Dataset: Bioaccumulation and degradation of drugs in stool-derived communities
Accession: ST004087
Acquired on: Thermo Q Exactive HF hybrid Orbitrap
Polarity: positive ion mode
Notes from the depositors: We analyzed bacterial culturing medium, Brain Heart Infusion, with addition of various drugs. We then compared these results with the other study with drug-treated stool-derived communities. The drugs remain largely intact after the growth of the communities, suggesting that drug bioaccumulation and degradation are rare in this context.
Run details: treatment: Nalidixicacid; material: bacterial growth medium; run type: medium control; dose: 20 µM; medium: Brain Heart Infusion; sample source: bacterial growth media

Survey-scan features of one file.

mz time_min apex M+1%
196.0969 2.01 1.3e6 -
252.1694 2.01 9.1e5 -
273.1598 2.01 9.0e5 -
241.1545 2.01 7.5e5 -
534.2325 2.01 5.7e5 -
541.3347 2.01 4.9e5 -
550.1959 2.01 4.7e5 -
124.0671 2.01 4.3e5 -
81.0451 2.01 4.2e5 -
158.1540 2.01 4.1e5 -
274.1632 2.01 4.0e5 -
282.1335 2.01 3.9e5 -
390.2234 2.01 3.7e5 -
219.1240 2.01 3.7e5 -
837.5075 2.01 3.4e5 -
237.1233 2.01 4.8e6 14
740.4555 2.01 3.5e6 39
247.1189 2.01 1.8e6 -
362.1934 2.01 1.4e6 -
210.1125 2.01 1.2e6 -
588.4332 2.01 6.1e5 -
221.1284 2.01 6.1e5 -
271.1442 2.01 6.1e5 -
215.1026 2.01 5.6e5 -
572.3449 2.01 5.0e5 -
199.1190 2.01 4.4e5 -
285.1239 2.01 3.9e5 -
148.0605 2.01 3.6e5 -
200.1030 2.02 2.9e6 -
419.2150 2.02 2.5e6 -
239.1390 2.02 1.3e6 -
627.3172 2.02 1.2e6 24
554.3301 2.02 9.0e5 45
310.1873 2.02 8.2e5 -
671.4129 2.02 6.9e5 59
366.2247 2.02 6.6e5 -
217.1296 2.02 5.9e5 -
607.3198 2.02 5.8e5 -
871.4929 2.02 5.5e5 -
429.3072 2.02 5.4e5 -
207.1129 2.02 5.0e5 -
470.2613 2.02 3.8e5 -
241.1005 2.02 3.3e5 -
223.0938 2.03 4.2e6 7
163.1230 2.03 1.1e6 -
127.0867 2.03 1.0e6 -
561.3127 2.03 9.4e5 37
345.1107 2.03 6.6e5 -
113.0478 2.03 4.3e5 -
152.0707 2.03 3.8e5 -
289.2234 2.03 3.3e5 -
489.3649 2.03 3.8e6 29
303.2391 2.03 3.0e6 13
216.0980 2.03 2.3e6 8
61.2958 2.03 1.8e6 -
61.2968 2.03 1.2e6 -
246.1832 2.03 1.2e6 -
328.1657 2.03 9.4e5 34
287.1422 2.03 9.4e5 -
267.1686 2.03 6.2e5 -
137.0710 2.03 5.4e5 -
692.3976 2.03 5.0e5 49
717.4554 2.03 3.8e5 -
301.1549 2.03 3.8e5 -
322.7102 2.03 3.7e5 -
98.0604 2.03 3.4e5 -
318.1813 2.04 2.8e6 20
452.2505 2.04 1.9e6 25
228.1706 2.04 1.5e6 -
374.1710 2.04 1.1e6 25
327.2389 2.04 8.7e5 -
348.1555 2.04 7.7e5 -
332.2079 2.04 7.6e5 -
166.1339 2.04 6.9e5 -
531.3291 2.04 6.9e5 -
644.4128 2.04 6.4e5 -
259.1289 2.04 5.4e5 -
60.0579 2.04 5.3e5 -
251.1139 2.04 4.6e5 -
199.0713 2.04 4.5e5 -
240.1018 2.04 4.1e5 -
165.1135 2.04 3.7e5 -
240.1344 2.04 3.3e5 -
378.2389 2.05 3.5e6 23
401.2759 2.05 1.2e6 20
540.3757 2.05 1.1e6 35
496.3237 2.05 8.4e5 30
417.2496 2.05 5.3e5 -
228.1230 2.05 5.2e5 -
244.0968 2.05 4.1e5 -
436.2917 2.05 3.9e5 -
434.2766 2.05 3.8e5 -
199.1078 2.05 3.4e5 -
509.3338 2.05 3.4e5 -
249.0905 2.06 1.4e6 -
445.2447 2.06 1.3e6 46
303.1339 2.06 7.3e5 -
523.3605 2.06 6.7e5 -
233.0591 2.06 6.6e5 -
491.2866 2.06 5.7e5 -
126.0776 2.06 5.6e5 -
98.8298 2.06 3.6e5 -
270.1235 2.06 3.6e5 -
131.1180 2.06 1.9e6 -
498.3288 2.06 1.7e6 31
228.0979 2.06 6.2e5 -
392.1814 2.06 5.9e5 -
435.2604 2.06 4.9e5 -
194.0925 2.07 4.3e6 10
140.0707 2.07 2.9e6 8
268.1292 2.07 2.3e6 -
232.1181 2.07 1.5e6 -
213.1234 2.07 1.2e6 -
151.0866 2.07 1.1e6 -
158.0813 2.07 8.8e5 -
101.0712 2.07 6.4e5 -
324.1456 2.07 5.9e5 -
301.2486 2.07 4.8e5 -
678.4187 2.07 4.8e5 -
684.3719 2.07 4.5e5 -
316.1868 2.07 4.4e5 -
243.0798 2.07 4.3e5 -
240.1231 2.07 4.1e5 -
429.2347 2.07 4.0e5 -
252.1092 2.07 3.7e5 -
411.2239 2.07 3.5e5 -
171.1128 2.08 3.0e6 -
113.0712 2.08 1.8e6 -
174.1237 2.08 1.4e6 -
155.1179 2.08 1.3e6 -
282.1925 2.08 1.1e6 -
239.0849 2.08 1.1e6 -
106.0865 2.08 9.2e5 -
238.1186 2.08 8.8e5 -
415.2914 2.08 8.6e5 27
359.2077 2.08 8.1e5 -
154.1087 2.08 5.9e5 -
273.1444 2.08 5.3e5 -
157.0972 2.08 5.2e5 -
408.2492 2.08 4.6e5 -
126.0915 2.08 3.9e5 -
296.1970 2.08 3.9e5 -
436.2195 2.08 3.3e5 -
636.3393 2.08 4.6e6 47
314.0918 2.08 3.8e6 -
377.1456 2.08 2.7e6 16
273.1268 2.08 2.3e6 -
210.1125 2.08 1.4e6 -
172.0968 2.08 1.3e6 -
270.2175 2.08 7.6e5 -
532.3134 2.08 6.8e5 37
414.2236 2.08 6.4e5 -
172.1080 2.08 6.0e5 -
285.1554 2.08 5.8e5 -
708.4300 2.08 4.6e5 -
150.0662 2.08 4.6e5 -
319.1655 2.09 1.2e6 -
337.2234 2.09 8.0e5 -
143.1179 2.09 6.1e5 -
304.2019 2.09 4.0e5 -
102.0552 2.09 3.5e5 -
388.2918 2.10 1.2e6 23
176.1281 2.10 1.1e6 -
159.1128 2.10 1.1e6 -
252.1820 2.10 1.1e6 -
215.1392 2.10 1.1e6 -
199.1441 2.10 1.0e6 -
447.2605 2.10 6.8e5 -
147.0765 2.10 6.7e5 -
226.1549 2.10 4.8e5 -
355.1866 2.10 4.1e5 -
643.3817 2.10 3.8e5 -
132.1132 2.11 4.2e6 -
241.1547 2.11 3.9e6 17
485.3449 2.11 3.0e6 30
213.0872 2.11 1.1e6 -
218.1388 2.11 5.6e5 -
280.1659 2.11 5.0e5 -
215.0854 2.11 3.6e5 -
214.1549 2.11 3.5e5 -
230.1135 2.11 4.7e6 -
269.0882 2.11 3.9e6 12
564.3508 2.11 2.5e6 35
739.4135 2.11 1.1e6 -
449.2741 2.11 9.5e5 -
82.0535 2.11 9.3e5 -
408.2426 2.11 6.6e5 -
204.1231 2.11 3.4e5 -
110.0715 2.12 3.2e6 -
231.1165 2.12 2.7e6 -
503.1998 2.12 2.3e6 -
234.1121 2.12 1.9e6 -
443.2504 2.12 1.2e6 -
576.3505 2.12 1.1e6 -
673.3193 2.12 9.2e5 42
577.3527 2.12 6.8e5 -
247.1290 2.12 6.7e5 -
293.2335 2.12 5.9e5 -
134.1177 2.12 5.5e5 -
261.1447 2.12 4.9e5 -
217.1081 2.12 4.2e5 -
238.1915 2.13 3.0e6 -
562.3345 2.13 1.8e6 22
282.1926 2.13 1.0e6 -
256.2022 2.13 9.8e5 -
271.1651 2.13 9.7e5 -
282.1817 2.13 6.0e5 -
400.2920 2.13 5.6e5 -
69.7058 2.13 4.7e5 -
249.1602 2.13 4.7e5 -
223.1443 2.13 4.5e5 -
665.3062 2.13 4.3e5 -
149.0234 2.13 3.5e5 -
407.2389 2.13 3.3e6 -
60.0643 2.13 2.2e6 -
649.3320 2.13 1.2e6 -
150.0775 2.13 9.8e5 -
287.1712 2.13 8.7e5 -
386.2759 2.13 8.2e5 -
350.2070 2.13 7.9e5 -
69.7046 2.13 6.9e5 -
233.1033 2.13 6.4e5 -
431.2323 2.13 6.1e5 -
387.2602 2.13 5.3e5 -
385.2084 2.13 4.3e5 -
159.0917 2.13 4.2e5 -
482.2971 2.13 4.2e5 -
156.8352 2.13 3.3e5 -
195.1607 2.14 3.7e6 -
83.0496 2.14 3.6e6 -
324.1456 2.14 3.3e6 18
169.0972 2.14 2.7e6 -
344.1818 2.14 1.9e6 -
74.0969 2.14 1.7e6 -
694.4132 2.14 1.3e6 -
207.1131 2.14 1.3e6 -
790.4125 2.14 9.6e5 53
67.5473 2.14 8.9e5 -
754.4505 2.14 8.1e5 -
314.1790 2.14 8.1e5 -
67.5485 2.14 6.3e5 -
544.3137 2.14 6.2e5 -
589.3441 2.14 5.9e5 -
137.0711 2.14 5.8e5 -
364.2231 2.14 5.8e5 -
394.2336 2.14 5.7e5 -
224.1758 2.15 2.5e6 -
297.1268 2.15 2.4e6 -
183.1128 2.15 1.9e6 -
528.2487 2.15 1.7e6 -
273.1446 2.15 7.4e5 -
118.0977 2.15 7.4e5 -
396.2241 2.15 5.1e5 -
176.0819 2.15 4.8e5 -
266.1023 2.15 3.8e5 -
226.1073 2.15 3.7e5 -
294.1674 2.15 1.8e6 -
242.1134 2.15 1.3e6 -
214.1072 2.15 7.7e5 -
157.1335 2.15 3.6e5 -
297.1811 2.15 3.4e5 -
257.1008 2.16 2.1e6 -
335.0436 2.16 1.2e6 -
273.0747 2.16 9.4e5 -
202.1550 2.16 8.8e5 -
479.2868 2.16 7.6e5 -
680.3986 2.16 7.3e5 -
217.1546 2.16 6.4e5 -
497.3442 2.16 5.4e5 -
346.1611 2.16 4.8e5 -
269.1499 2.16 3.6e5 -
229.0971 2.17 4.7e6 18
725.3984 2.17 4.0e6 45
293.1721 2.17 3.0e6 -
235.0546 2.17 2.9e6 -
235.1410 2.17 2.0e6 -
76.0762 2.17 1.2e6 -
513.2686 2.17 1.1e6 -
117.1024 2.17 1.0e6 -
550.3357 2.17 9.3e5 -
549.3400 2.17 9.2e5 -
207.1238 2.17 7.2e5 -
236.1369 2.17 6.7e5 -
414.1871 2.17 5.0e5 -
507.2091 2.17 4.5e5 -
271.1401 2.17 4.1e5 -
524.3444 2.17 2.6e6 26
386.1683 2.17 2.1e6 -
581.3662 2.17 1.7e6 39
173.1285 2.17 1.5e6 -
229.1549 2.17 1.3e6 -
126.0663 2.17 1.1e6 -
158.0965 2.17 1.0e6 -
374.2759 2.17 8.3e5 -
171.1127 2.17 7.1e5 -
445.3019 2.17 5.1e5 -
253.1184 2.17 4.8e5 -
255.1338 2.17 3.9e5 -
221.1034 2.18 2.3e6 -
631.3199 2.18 1.5e6 -
282.1563 2.18 1.2e6 -
657.3971 2.18 1.1e6 37
399.2597 2.18 1.1e6 25
422.2397 2.18 7.9e5 -
732.4661 2.18 6.8e5 -
498.3285 2.18 4.3e5 -
243.1833 2.18 4.1e5 -
314.1496 2.18 3.9e5 -
462.2459 2.18 3.3e5 -
276.1707 2.19 4.1e6 -
393.2357 2.19 3.9e6 -
360.1948 2.19 3.0e6 19
638.3871 2.19 2.1e6 -
305.1497 2.19 1.4e6 -
326.1711 2.19 1.2e6 -
225.1597 2.19 1.1e6 -
259.1653 2.19 1.0e6 -
433.2445 2.19 9.7e5 27
315.1914 2.19 9.2e5 -
602.3658 2.19 7.6e5 -
413.2756 2.19 7.4e5 -
181.0720 2.19 5.7e5 -
240.1231 2.19 5.4e5 -
60.5460 2.19 5.2e5 -
401.2758 2.19 5.1e5 -
219.1240 2.19 4.9e5 -
253.1543 2.19 4.6e5 -
289.2235 2.19 4.4e5 -
616.3818 2.19 4.3e5 -
60.5469 2.19 4.3e5 -
336.1378 2.19 3.5e5 -
145.0972 2.19 3.5e5 -
213.1234 2.20 4.3e6 11
229.0641 2.20 4.2e6 -
207.0877 2.20 3.3e6 -
303.1061 2.20 3.2e6 -
455.2617 2.20 2.9e6 21
376.1605 2.20 2.0e6 12
153.0540 2.20 1.8e6 -
461.3334 2.20 1.5e6 22
181.0971 2.20 1.3e6 -
378.1658 2.20 1.2e6 -
210.1600 2.20 1.1e6 -
399.2728 2.20 9.0e5 -
321.1447 2.20 8.5e5 -
547.2976 2.20 8.4e5 -
302.1709 2.20 8.1e5 -
170.0924 2.20 7.5e5 -
519.2930 2.20 7.2e5 -
441.2231 2.20 6.8e5 -
210.1351 2.20 6.7e5 -
441.2460 2.20 6.7e5 -
414.2348 2.20 6.6e5 -
618.3614 2.20 6.4e5 -
419.1902 2.20 6.3e5 -
99.3006 2.20 5.9e5 -
477.2710 2.20 5.9e5 43
317.1708 2.20 5.5e5 -
135.0302 2.20 5.4e5 -
172.9564 2.20 5.2e5 -
349.1757 2.20 4.5e5 -
394.1768 2.20 4.5e5 -
99.3026 2.20 4.4e5 -
210.1105 2.20 4.3e5 -
436.2190 2.20 4.3e5 -
415.2190 2.20 4.3e5 -
62.0357 2.20 4.1e5 -
228.0689 2.20 4.1e5 -
724.4019 2.20 3.9e5 -
251.1139 2.20 3.3e6 -
115.0868 2.20 3.3e6 -
185.1285 2.20 2.5e6 11
239.1390 2.20 1.6e6 -
271.1652 2.20 1.5e6 -
258.1086 2.20 1.4e6 -
268.1041 2.20 1.4e6 -
225.0870 2.20 1.3e6 -
236.1757 2.20 1.1e6 -
88.0761 2.20 1.0e6 -
346.2338 2.20 9.8e5 -
335.1458 2.20 9.5e5 -
182.0812 2.20 9.4e5 -
428.2506 2.20 9.3e5 -
358.2085 2.20 8.7e5 -
185.0921 2.20 8.1e5 -
351.2025 2.20 7.6e5 -
355.1610 2.20 7.5e5 -
259.1289 2.20 6.0e5 -
145.1335 2.20 5.8e5 -
720.3818 2.20 4.8e5 -
379.1976 2.20 4.6e5 -
189.1233 2.20 4.0e5 -
339.1662 2.20 4.0e5 -
332.1817 2.20 3.6e5 -
70.0656 2.20 3.3e5 -
76.0433 2.20 3.3e5 -
404.1330 2.21 2.6e6 13
358.1427 2.21 2.1e6 17
235.0748 2.21 2.1e6 -
604.3456 2.21 1.6e6 35
